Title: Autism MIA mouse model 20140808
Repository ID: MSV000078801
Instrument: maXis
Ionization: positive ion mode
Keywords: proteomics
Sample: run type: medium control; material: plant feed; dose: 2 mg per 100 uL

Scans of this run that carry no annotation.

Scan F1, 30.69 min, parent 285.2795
TALL, above 30% of base peak | 285.2778, 276.9966, 271.9259, 269.9154, 263.9009, 260.9110, 252.9158, 249.9166, 247.0666, 244.9453, 242.9510, 231.1015, 231.0320, 198.9376, 178.9246, 169.0507, 118.9168, 97.1039

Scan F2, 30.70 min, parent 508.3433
TALL, above 30% of base peak | 508.3396, 486.2051, 484.9779, 478.9740, 473.1891, 463.0978, 438.6722, 422.0327, 401.1924, 392.8700, 379.6504, 328.0535, 288.1361, 274.9018, 254.2650, 232.9769, 184.0765, 157.1248

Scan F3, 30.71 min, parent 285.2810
TALL, above 30% of base peak | 285.2794, 276.1862, 275.1855, 273.7028, 269.9906, 269.9190, 265.2629, 264.9003, 260.9528, 219.9198, 215.1967, 205.1970, 201.1797, 199.0611, 149.1319, 118.9190, 97.0725
MEDIUM, 5-30% | 206.1783

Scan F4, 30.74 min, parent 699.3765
TALL, above 30% of base peak | 440.3433, 439.3385
MEDIUM, 5-30% | 680.0915, 656.3239, 651.2231, 640.7238, 612.9095, 538.7644, 472.0949, 439.1804, 432.1976, 395.3199, 373.1636, 371.1653, 359.2565, 341.2935, 295.1943, 203.9111

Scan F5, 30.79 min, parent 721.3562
TALL, above 30% of base peak | 721.3472, 705.3434, 635.8749, 545.9395, 523.4510, 461.3414, 440.8269, 335.2542, 283.0186
MEDIUM, 5-30% | 639.7024, 486.0955, 478.5126, 438.8722, 389.4045, 367.8690, 316.9871, 316.7509, 284.0151

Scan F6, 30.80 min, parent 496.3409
TALL, above 30% of base peak | 496.3440, 451.9939, 384.2098, 304.1010, 184.0706
MEDIUM, 5-30% | 494.3435, 485.7053, 477.1431, 460.1364, 459.8378, 452.1123, 437.1804, 365.1465, 359.1700, 354.1218, 319.1128, 311.3019, 232.9314

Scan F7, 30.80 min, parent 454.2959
TALL, above 30% of base peak | 452.2392, 448.6638, 424.0167, 415.9989, 409.2358, 402.2209, 377.8079, 370.1500, 352.1291, 335.0175, 314.2764, 313.2707, 285.2773, 275.9482, 269.9285, 257.2518, 182.8945, 142.0309

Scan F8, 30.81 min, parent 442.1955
TALL, above 30% of base peak | 442.1911, 439.2032, 423.6769, 423.1694, 422.1880, 419.1831, 405.2663, 401.1749, 393.2210, 383.1613, 365.1495, 317.1015, 316.8394, 290.9135, 284.8773, 217.9481, 171.0998, 95.0840

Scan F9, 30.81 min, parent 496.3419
TALL, above 30% of base peak | 421.1710, 184.0725, 125.0029
MEDIUM, 5-30% | 478.8739, 472.6918, 453.1153, 438.8056, 429.8318, 426.1779, 420.1772, 354.1143, 340.1410, 335.1050, 306.0500, 258.9422, 169.0481, 98.9847, 55.0051

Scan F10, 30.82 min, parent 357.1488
TALL, above 30% of base peak | 357.1463, 344.3171, 341.1027, 340.8787, 324.7262, 323.9024, 320.8633, 316.9882, 314.1709, 309.8859, 293.8837, 289.0112, 271.1160, 235.8669, 212.9211, 155.9552
MEDIUM, 5-30% | 341.3048, 288.0045

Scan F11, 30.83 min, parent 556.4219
TALL, above 30% of base peak | 556.4218, 530.1523, 504.7678, 501.6581, 470.3378, 426.3337, 422.7929, 419.1854, 416.2098, 365.2719, 345.1589, 313.2702, 221.1189, 181.0880, 155.1052, 151.9254, 134.9626, 115.0745

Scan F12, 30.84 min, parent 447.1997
TALL, above 30% of base peak | 442.1967, 419.1753, 401.1684, 365.1483
MEDIUM, 5-30% | 443.1942, 438.1919, 437.1913, 429.6502, 425.1780, 420.1799, 414.1673, 413.1964, 412.7639, 392.2749, 359.2482, 298.3110, 292.8718, 241.1407

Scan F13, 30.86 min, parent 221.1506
TALL, above 30% of base peak | 219.1416, 218.9326, 198.9659, 189.1321, 188.1280, 184.1391, 183.1580, 182.9293, 180.9437, 180.1263, 166.9572, 160.0854, 142.1707, 134.9418, 116.9382, 111.1150, 97.1018, 79.9840

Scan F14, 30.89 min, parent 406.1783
TALL, above 30% of base peak | 389.1140, 387.8242, 385.0287, 384.3188, 362.0516, 359.2492, 357.2725, 341.2379, 337.1613, 326.8764, 323.2177, 302.0095, 298.9858, 241.9536, 239.2418, 228.9807, 183.0531, 97.0999

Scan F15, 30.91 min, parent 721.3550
TALL, above 30% of base peak | 721.3524, 605.7659, 479.3351, 283.0213
MEDIUM, 5-30% | 719.3093, 699.5603, 669.8653, 665.4199, 607.0589, 500.7851, 479.2610, 462.3300, 405.1739, 374.1594, 339.2902, 306.2342, 284.0291, 203.0571

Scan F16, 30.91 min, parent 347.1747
TALL, above 30% of base peak | 347.1712
MEDIUM, 5-30% | 336.2635, 332.9019, 332.6734, 308.0991, 291.9126, 286.9925, 271.9385, 253.0422, 232.9252, 212.9296, 209.0583, 198.0547, 191.0199, 183.1689, 163.8239, 156.0371, 135.0827

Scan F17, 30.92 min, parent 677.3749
TALL, above 30% of base peak | 677.3724
MEDIUM, 5-30% | 674.7594, 674.3565, 655.7736, 625.2266, 603.2230, 583.2648, 581.1052, 532.5179, 518.3122, 516.3489, 515.3206, 489.3148, 368.3497, 364.9031, 340.2031, 255.2331, 114.0654

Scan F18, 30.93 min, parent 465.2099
TALL, above 30% of base peak | 444.1945, 443.1888, 442.1892, 437.1844, 424.1799, 420.1751, 419.1750, 401.1664, 384.1639, 383.1543, 365.1509
MEDIUM, 5-30% | 463.7054, 461.2076, 438.1841, 427.3197, 402.1669, 375.1333, 305.0310

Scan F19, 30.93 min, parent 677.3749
TALL, above 30% of base peak | 677.3737
MEDIUM, 5-30% | 656.4460, 641.9828, 639.0632, 630.2047, 618.8769, 602.7833, 502.6562, 489.2180, 460.9855, 450.3333, 449.7848, 440.3440, 406.1032, 394.1599, 328.2983, 260.1660, 180.1050

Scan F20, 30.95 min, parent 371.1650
TALL, above 30% of base peak | 371.1633
MEDIUM, 5-30% | 369.1747, 366.9615, 359.2578, 355.0316, 348.8713, 348.0285, 346.0203, 332.6588, 328.1974, 316.0679, 307.0387, 299.2713, 290.8940, 219.2094, 215.1761, 208.1391, 133.0744

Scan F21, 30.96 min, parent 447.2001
TALL, above 30% of base peak | 437.1909, 419.1773, 413.1760, 383.1548
MEDIUM, 5-30% | 442.1893, 423.1854, 420.1815, 419.8207, 406.9975, 394.2350, 389.8362, 387.2173, 383.8744, 381.1359, 367.1863, 347.0419, 294.0642, 196.0055

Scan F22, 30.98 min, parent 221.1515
TALL, above 30% of base peak | 219.1122, 212.9209, 205.0487, 199.1394, 198.9558, 198.1350, 188.0652, 170.9592, 164.9254, 162.1125, 139.1255, 132.0896, 125.0494, 123.0623, 121.1021, 116.9318, 111.1171, 108.0172

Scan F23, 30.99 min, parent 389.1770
TALL, above 30% of base peak | 369.1584, 356.0479, 355.7327, 351.8607, 348.9789, 348.1743, 347.6760, 346.8606, 339.6712, 338.8360, 329.6546, 327.2755, 320.1402, 316.9894, 196.0278, 192.9599, 149.0196, 136.9259

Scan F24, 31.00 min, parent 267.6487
TALL, above 30% of base peak | 245.0944, 240.1005, 231.1042, 229.2092, 221.1528, 216.9388, 212.0393, 203.1362, 197.9930, 194.1275, 185.0767, 184.0715, 181.0697, 175.1058, 167.0907, 166.0639, 162.9441, 157.8834

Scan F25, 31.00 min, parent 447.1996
TALL, above 30% of base peak | 442.1871, 437.1871, 420.1771, 419.1783, 401.1695, 365.1437
MEDIUM, 5-30% | 443.2005, 434.8391, 433.1776, 431.3168, 420.9744, 410.1814, 403.2084, 398.1222, 382.9860, 292.9224, 193.1947, 123.9729

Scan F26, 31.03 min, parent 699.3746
TALL, above 30% of base peak | 439.3389
MEDIUM, 5-30% | 696.4435, 656.0419, 653.2236, 629.2458, 595.7812, 592.7460, 587.0796, 581.2676, 558.2856, 440.3461, 422.3548, 422.0974, 419.1115, 371.1617, 360.7657, 285.0514, 179.1824

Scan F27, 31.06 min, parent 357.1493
TALL, above 30% of base peak | 340.8783, 335.1627, 335.0134, 331.2960, 325.9561, 312.8545, 301.2700, 297.9032, 288.9363, 272.8869, 270.9551, 263.2289, 247.9643, 240.9181, 227.1063, 187.0137, 184.0797, 152.9862

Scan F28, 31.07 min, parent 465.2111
TALL, above 30% of base peak | 442.1929, 437.1935, 424.1843, 419.1750
MEDIUM, 5-30% | 461.1999, 460.1926, 445.8449, 440.1433, 420.1739, 416.7004, 401.1667, 392.8340, 384.1516, 365.1477, 355.0388, 289.0682, 269.9902, 195.9246

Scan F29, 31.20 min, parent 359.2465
TALL, above 30% of base peak | 357.1467, 345.2326, 320.8740, 316.0681, 315.1247, 311.2354, 305.1112, 300.2564, 290.8909, 290.1247, 285.8987, 280.1536, 263.9171, 259.0478, 177.0592, 167.1013, 130.9834
MEDIUM, 5-30% | 269.9155

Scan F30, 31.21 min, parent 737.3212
TALL, above 30% of base peak | 737.3209, 515.2563, 477.3412, 397.0166
MEDIUM, 5-30% | 727.4573, 661.1434, 645.2534, 639.2702, 583.1982, 559.2366, 519.3593, 495.2729, 462.3493, 437.8938, 387.1552, 349.2470, 207.2106, 137.1457

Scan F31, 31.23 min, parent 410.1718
TALL, above 30% of base peak | 405.1613, 395.0387, 390.1980, 386.8852, 385.0199, 383.1581, 372.1642, 371.1637, 366.1698, 359.2486, 355.1932, 349.9648, 341.2359, 324.2355, 264.2774, 240.9371, 196.8923, 184.0708

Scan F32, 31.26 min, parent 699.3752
TALL, above 30% of base peak | 440.3451, 439.3411
MEDIUM, 5-30% | 577.8164, 566.6262, 531.2659, 515.0483, 441.3485, 439.4035, 419.1855, 389.1888, 370.0237, 219.0093, 191.1300, 183.1340, 167.1707, 166.1334, 149.0319, 96.0893

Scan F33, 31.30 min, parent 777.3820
TALL, above 30% of base peak | 774.8905, 713.6132, 698.9926, 687.2528, 674.1760, 537.4774, 524.0700, 517.4117, 487.7852, 292.1031, 283.0158, 281.0064, 275.0931, 274.0879, 205.1485, 204.1015, 182.1260, 173.1115

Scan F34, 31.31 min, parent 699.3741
TALL, above 30% of base peak | 440.3501, 439.3428
MEDIUM, 5-30% | 611.0057, 595.0543, 439.4308, 437.3860, 425.3341, 389.1692, 381.4546, 371.1575, 360.1319, 341.3023, 339.2941, 334.9448, 174.0891, 171.1961, 147.0499, 81.0549

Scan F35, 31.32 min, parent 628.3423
TALL, above 30% of base peak | 628.3467, 626.5225, 625.3116, 619.7437, 603.0671, 594.2249, 565.2541, 555.8503, 554.2617, 478.1864, 477.1215, 467.2030, 466.2749, 465.2760, 464.0957, 367.0494, 365.3100, 338.2069

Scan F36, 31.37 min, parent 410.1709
TALL, above 30% of base peak | 399.7395, 395.3535, 385.0169, 378.9375, 372.1612, 371.1621, 368.3726, 367.3007, 364.8462, 354.1965, 351.0480, 342.9858, 325.1562, 323.2222, 239.9314, 187.0466, 180.9629, 138.9848

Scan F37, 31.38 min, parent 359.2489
TALL, above 30% of base peak | 357.1861, 357.1458, 348.0323, 346.0278, 345.8872, 330.3784, 317.1509, 311.8846, 307.3839, 296.8608, 284.1357, 280.9062, 279.1589, 270.8572, 213.9147, 199.7631, 136.9314, 136.0623

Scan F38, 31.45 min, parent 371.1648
TALL, above 30% of base peak | 371.1616, 354.7584, 333.1671, 318.0975, 215.1296, 215.0217
MEDIUM, 5-30% | 368.9686, 360.8834, 336.4097, 335.0576, 315.1176, 282.1545, 272.8841, 267.9975, 262.9615, 194.9851, 140.9214, 135.0204

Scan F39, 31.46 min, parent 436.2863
TALL, above 30% of base peak | 433.8575, 419.0226, 414.1512, 409.2278, 404.1379, 403.8821, 400.9376, 397.9403, 386.8889, 358.0326, 292.9978, 292.8923, 290.1145, 269.0241, 266.9826, 253.0233, 245.0948, 164.0838

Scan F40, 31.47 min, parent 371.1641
TALL, above 30% of base peak | 371.1625
MEDIUM, 5-30% | 369.1713, 368.6709, 360.2756, 358.1194, 355.0921, 355.0359, 353.2804, 331.2135, 328.8864, 323.3766, 305.6780, 300.0085, 299.0447, 287.1041, 239.0453, 209.9568, 190.9615

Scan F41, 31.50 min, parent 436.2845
TALL, above 30% of base peak | 420.6652, 417.9608, 414.9937, 408.0540, 392.2516, 389.1850, 388.8006, 383.1036, 379.7862, 365.1467, 358.9704, 311.8252, 295.1980, 212.9531, 202.9072, 153.0283, 119.0817, 103.0485

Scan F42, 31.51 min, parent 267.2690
TALL, above 30% of base peak | 250.1526, 245.0949, 244.0622, 236.0834, 227.0827, 221.1572, 213.1447, 203.2416, 203.1452, 192.9601, 181.0835, 180.1159, 178.0558, 161.8368, 136.9595, 136.9347, 132.0373, 114.0294

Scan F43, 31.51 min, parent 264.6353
TALL, above 30% of base peak | 262.1398, 240.1166, 239.9181, 238.2525, 238.1481, 212.1499, 210.9695, 203.1380, 185.9115, 184.0887, 169.0508, 160.0403, 151.0394, 145.0453, 142.9974, 136.9306, 112.9890, 109.1095

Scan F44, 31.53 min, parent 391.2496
TALL, above 30% of base peak | 379.6813, 369.6679, 369.1683, 356.0294, 355.0393, 353.1530, 345.2735, 336.0115, 335.0393, 335.0057, 329.1531, 322.2649, 291.8583, 277.2172, 262.9647, 168.9705, 155.0202, 149.0232

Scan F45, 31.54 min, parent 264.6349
TALL, above 30% of base peak | 260.0282, 259.9256, 256.9201, 248.1275, 231.1619, 228.9909, 221.1396, 218.9357, 215.1499, 210.9607, 203.9481, 193.9006, 176.8951, 172.9624, 158.9074, 154.9400, 134.9418, 123.9532

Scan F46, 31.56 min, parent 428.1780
TALL, above 30% of base peak | 418.7228, 413.1760, 389.2826, 388.0005, 386.7009, 383.0097, 366.2798, 354.9192, 326.9519, 283.9278, 277.1571, 275.1490, 274.8785, 235.1006, 184.0762, 149.0446, 136.9293, 104.1111

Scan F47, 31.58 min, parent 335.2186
TALL, above 30% of base peak | 335.2164, 331.2744, 327.1999, 316.2127, 306.1714, 280.0068, 278.1527, 277.1506, 119.0164
MEDIUM, 5-30% | 333.2072, 331.8611, 325.1453, 301.1010, 285.1959, 205.0629, 159.0302, 143.9572, 141.9691

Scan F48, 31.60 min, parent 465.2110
TALL, above 30% of base peak | 442.1904, 420.1834, 419.1761
MEDIUM, 5-30% | 453.9788, 438.1837, 437.1885, 432.4289, 424.1798, 417.1352, 406.2032, 402.1806, 401.1679, 338.0675, 316.9904, 207.9668, 172.9570, 130.0766, 55.8922

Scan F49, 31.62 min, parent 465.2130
TALL, above 30% of base peak | 437.1850, 419.1748
MEDIUM, 5-30% | 461.2118, 460.1973, 444.0957, 443.1896, 442.1962, 438.1940, 432.6606, 424.1891, 420.1858, 406.1768, 401.1721, 380.1502, 356.8440, 341.2484, 341.0032, 269.0174

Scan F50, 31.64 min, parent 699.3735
TALL, above 30% of base peak | 439.3409, 371.1587
MEDIUM, 5-30% | 654.2723, 631.3740, 629.6809, 548.5264, 518.3124, 509.0803, 498.1494, 488.1191, 440.3943, 440.3463, 420.7180, 307.1748, 287.1106, 267.2654, 184.0826, 161.1164

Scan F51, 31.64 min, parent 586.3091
TALL, above 30% of base peak | 584.2887, 579.2467, 567.0049, 529.5847, 519.3314, 518.3181, 517.1086, 463.2818, 462.9908, 462.4902, 459.2546, 436.0393, 426.9089, 424.7706, 401.6786, 376.6645, 348.1103, 286.1341

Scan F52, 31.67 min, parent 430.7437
TALL, above 30% of base peak | 430.7410, 429.2298, 423.1685, 422.2410, 414.1794, 411.1411, 405.1621, 395.0530, 395.0254, 385.8488, 295.1909, 279.8473, 277.1467, 268.1485, 240.1050, 197.9932, 191.8262, 167.0498

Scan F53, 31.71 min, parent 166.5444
TALL, above 30% of base peak | 163.9665, 125.9841, 123.9642, 107.4640, 57.4449, 51.5074

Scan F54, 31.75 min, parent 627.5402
TALL, above 30% of base peak | 615.8101, 601.2315, 601.0072, 597.7593, 557.1401, 534.2036, 523.2869, 465.8194, 450.7202, 402.1648, 372.1576, 342.2384, 305.0901, 295.1874, 275.2249, 245.2441, 198.1359, 105.1120

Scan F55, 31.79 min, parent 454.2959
TALL, above 30% of base peak | 444.3519, 432.8059, 432.2485, 427.0735, 424.3732, 412.9945, 406.1649, 399.6523, 369.1903, 329.3842, 319.0667, 313.9431, 292.9026, 268.1473, 247.0761, 231.9308, 136.9315, 104.1072

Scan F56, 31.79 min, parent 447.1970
TALL, above 30% of base peak | 437.1845, 426.2128, 419.1773, 401.1668, 384.1656
MEDIUM, 5-30% | 441.1880, 426.3258, 423.1654, 421.7386, 412.2673, 405.1652, 402.1716, 401.6747, 379.8521, 243.9472, 184.0746, 145.1004, 82.8718

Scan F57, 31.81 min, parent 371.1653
TALL, above 30% of base peak | 371.1622
MEDIUM, 5-30% | 349.8862, 337.0226, 336.1432, 333.1633, 319.0167, 316.8817, 311.8705, 307.0457, 300.8803, 287.8152, 240.9955, 229.8905, 205.0943, 191.9915, 154.9396, 136.9267, 93.0718

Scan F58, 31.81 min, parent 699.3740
TALL, above 30% of base peak | 440.3436, 439.3417, 371.1595
MEDIUM, 5-30% | 651.7205, 632.8088, 604.8850, 541.1260, 416.6765, 403.0668, 389.1668, 342.3047, 340.9555, 338.7885, 300.1390, 283.1575, 259.0252, 256.9997, 111.1151

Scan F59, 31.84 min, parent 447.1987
TALL, above 30% of base peak | 444.1839, 442.2014, 437.1932, 432.7766, 420.1793, 419.1775, 416.0191, 415.5081, 409.2839, 401.1721, 397.1628, 385.7081, 383.1526, 376.0315, 367.1549, 262.1041, 261.9335, 195.9944

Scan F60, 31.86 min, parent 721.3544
TALL, above 30% of base peak | 721.3505, 439.3408, 283.0164
MEDIUM, 5-30% | 659.0530, 519.6219, 479.3309, 465.3573, 462.3270, 373.1484, 371.1647, 371.0881, 310.3026, 305.1285, 285.2399, 284.0319, 222.9921, 203.0544, 132.9919

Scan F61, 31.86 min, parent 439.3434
TALL, above 30% of base peak | 437.2581, 437.1903, 420.2979, 419.4991, 419.1763, 409.0065, 404.1259, 391.1406, 383.1591, 355.1630, 345.0149, 310.9231, 309.1090, 305.8272, 265.9728, 230.0988, 175.1193, 153.0873

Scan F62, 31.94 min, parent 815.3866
TALL, above 30% of base peak | 413.1682, 184.0737
MEDIUM, 5-30% | 782.6547, 748.3164, 740.8323, 727.1671, 725.0501, 656.6349, 594.2927, 507.0897, 477.3169, 377.0449, 359.0267, 286.9926, 283.0148, 280.9730, 260.2752, 257.0190

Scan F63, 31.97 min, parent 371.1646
TALL, above 30% of base peak | 371.1598
MEDIUM, 5-30% | 362.9944, 354.2375, 346.2052, 346.0350, 331.9807, 316.1774, 313.1954, 302.9399, 269.9250, 221.0329, 211.1831, 210.9709, 196.9143, 184.1067, 163.1520, 124.1148, 116.9855

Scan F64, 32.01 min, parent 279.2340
TALL, above 30% of base peak | 244.9294, 230.9319, 229.9265, 227.1812, 223.1611, 219.1742, 206.9641, 136.9406, 109.1051, 94.0086
MEDIUM, 5-30% | 259.9926, 216.9446, 214.9717, 201.1653, 183.9879, 149.1263, 134.9416, 107.0498

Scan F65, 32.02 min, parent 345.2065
TALL, above 30% of base peak | 345.2037, 302.8810, 298.8997, 297.6734, 282.1509, 239.0418, 236.9890, 235.2561, 230.9199, 221.8646, 196.9031, 168.0538, 156.0793, 140.9330, 137.0663, 130.9992, 109.0636
MEDIUM, 5-30% | 256.1680

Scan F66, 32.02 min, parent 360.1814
TALL, above 30% of base peak | 360.1844, 334.7842, 323.0899, 292.1334, 278.9295, 278.2423, 259.1211, 240.8811, 233.8974, 95.0819
MEDIUM, 5-30% | 311.0595, 299.8943, 297.3474, 279.1388, 271.9252, 224.8908, 190.1219, 77.9602

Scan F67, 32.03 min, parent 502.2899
TALL, above 30% of base peak | 482.1782, 479.1389, 470.8379, 467.1552, 467.0004, 461.1092, 442.9841, 441.1455, 397.1903, 396.6871, 371.1736, 362.2672, 360.1654, 340.8489, 316.9948, 302.8914, 301.8781, 263.2096

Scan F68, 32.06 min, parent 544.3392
TALL, above 30% of base peak | 544.3391, 519.0052, 507.4849, 498.9826, 498.4932, 497.1571, 462.7038, 419.1838, 403.9937, 398.8928, 391.8415, 360.1844, 353.1416, 346.0314, 300.8768, 286.9386, 246.9414, 150.0557

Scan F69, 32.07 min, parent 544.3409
TALL, above 30% of base peak | 527.2985, 519.0052, 510.0229, 507.4952, 498.4843, 458.1800, 419.1733, 399.3658, 352.1930
MEDIUM, 5-30% | 507.9992, 507.7746, 498.5755, 498.5253, 448.1456, 439.1762, 387.7538, 371.1584, 290.1347

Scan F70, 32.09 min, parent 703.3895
TALL, above 30% of base peak | 703.3829, 440.3795, 440.3461, 341.3083
MEDIUM, 5-30% | 663.5436, 655.8298, 608.5203, 541.3400, 508.9950, 499.7621, 496.0430, 465.3389, 401.1860, 372.1616, 335.1922, 295.1943, 267.8346, 102.0997

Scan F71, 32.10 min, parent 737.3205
TALL, above 30% of base peak | 737.3140, 724.8304, 690.5363, 579.2562, 477.3596, 367.2131, 341.2991, 283.0171
MEDIUM, 5-30% | 662.7856, 459.2195, 440.0854, 252.9853, 238.9620, 229.0373, 211.9904, 197.0540, 194.9406, 151.1517

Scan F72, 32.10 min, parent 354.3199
TALL, above 30% of base peak | 337.2637, 335.1959, 333.0182, 332.8585, 331.3024, 313.2948, 313.1822, 311.2426, 309.0950, 308.7454, 308.1097, 305.9037, 303.0578, 301.1082, 284.1860, 278.7703, 147.0812, 121.1043

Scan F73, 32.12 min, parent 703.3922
TALL, above 30% of base peak | 703.3903
MEDIUM, 5-30% | 659.6965, 641.3987, 593.3572, 541.3242, 442.2620, 441.3349, 440.3450, 439.3627, 439.3341, 401.1589, 378.2216, 371.1518, 283.1777, 283.0104, 243.0935, 186.0822, 174.0811

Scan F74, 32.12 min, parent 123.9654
TALL, above 30% of base peak | 122.0936
MEDIUM, 5-30% | 107.0715
SHORT, below 5% | 56.8540
